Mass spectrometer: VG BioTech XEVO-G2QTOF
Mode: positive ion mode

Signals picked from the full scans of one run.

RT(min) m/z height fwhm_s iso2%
4.87 603.353 6.0e2 7 -
4.87 565.210 5.1e2 12 -
4.87 574.279 3.8e2 13 -
4.87 109.101 3.8e2 13 -
4.87 485.247 3.5e2 19 -
4.87 441.213 3.5e2 13 -
4.87 121.100 1.6e2 6 -
4.91 235.167 5.4e2 7 -
4.91 585.223 5.4e2 11 -
4.91 469.259 5.3e2 15 -
4.91 585.249 3.2e2 14 -
4.92 467.232 6.6e2 14 -
4.92 868.393 5.3e2 9 -
4.92 301.175 4.1e2 7 -
4.92 381.137 3.4e2 12 -
4.92 622.262 3.0e2 16 -
4.92 586.241 2.6e2 9 -
4.92 330.250 2.2e2 12 -
4.94 187.060 6.5e2 11 -
4.94 311.238 6.2e2 7 -
4.94 721.338 6.1e2 12 -
4.94 309.222 6.0e2 11 -
4.94 437.265 5.3e2 9 -
4.94 456.278 4.4e2 3 -
4.94 443.320 3.5e2 19 -
4.94 722.342 2.6e2 16 -
4.94 475.306 1.7e2 17 -
4.94 763.344 1.3e2 13 -
4.96 201.163 7.9e2 25 -
4.96 329.242 5.7e2 5 -
4.96 127.040 4.7e2 10 -
4.96 163.038 3.7e2 4 -
4.96 145.050 3.4e2 15 -
4.96 253.190 3.0e2 11 -
4.96 550.218 2.3e2 16 -
4.96 433.244 1.9e2 13 -
4.98 345.236 8.2e2 14 -
4.98 576.300 7.9e2 10 -
4.98 205.071 6.6e2 9 -
4.98 645.368 4.1e2 9 -
4.98 221.186 3.6e2 8 -
4.98 125.097 3.0e2 13 -
4.98 569.251 2.9e2 16 -
4.98 736.321 2.1e2 9 -
5.03 765.373 5.8e2 8 -
5.03 251.178 5.4e2 11 -
5.03 455.270 5.4e2 12 -
5.03 735.304 4.4e2 11 -
5.03 161.132 3.1e2 10 -
5.03 109.026 2.9e2 13 -
5.03 403.269 2.8e2 6 -
5.03 707.352 2.3e2 7 -
5.03 110.019 2.3e2 12 -
5.03 492.204 1.4e2 11 -
5.05 665.415 7.0e2 9 -
5.05 583.224 6.8e2 6 -
5.05 517.322 6.5e2 9 -
5.05 219.174 4.9e2 22 -
5.05 231.050 4.5e2 19 -
5.05 295.244 4.3e2 5 -
5.05 127.038 4.3e2 20 -
5.05 435.256 3.1e2 8 -
5.05 531.212 2.6e2 9 -
5.05 519.263 2.3e2 13 -
5.05 483.239 1.8e2 14 -
5.05 159.115 1.7e2 29 -
5.07 158.963 6.6e2 22 -
5.07 609.293 6.5e2 9 -
5.07 738.349 6.0e2 10 -
5.07 535.225 3.6e2 8 -
5.07 135.118 2.8e2 7 -
5.07 814.288 2.2e2 8 -
5.07 195.140 1.9e2 13 -
5.09 221.193 3.8e2 14 -
5.09 575.396 2.2e2 6 -
5.09 130.009 2.0e2 16 -
5.09 471.256 1.4e2 4 -
5.10 737.313 5.8e2 9 -
5.10 149.133 2.6e2 9 -
5.10 396.339 2.0e2 8 -
5.10 626.306 1.5e2 6 -
5.10 541.364 1.3e2 5 -
5.10 427.316 1.3e2 9 -
5.11 107.085 2.3e2 5 -
5.11 112.018 2.2e2 16 -
5.11 437.271 1.8e2 6 -
5.11 435.246 1.6e2 14 -
5.11 559.376 1.4e2 15 -
5.12 541.209 3.1e2 11 -
5.12 130.966 2.2e2 16 -
5.13 442.290 4.5e2 5 -
5.13 158.002 3.2e2 17 -
5.13 575.274 2.9e2 7 -
5.13 707.371 2.4e2 15 -
5.13 123.113 1.3e2 12 -
5.16 273.222 5.1e2 4 -
5.16 253.196 4.9e2 6 -
5.16 406.282 4.6e2 6 -
5.16 407.292 4.2e2 5 -
5.16 130.007 1.7e2 13 -
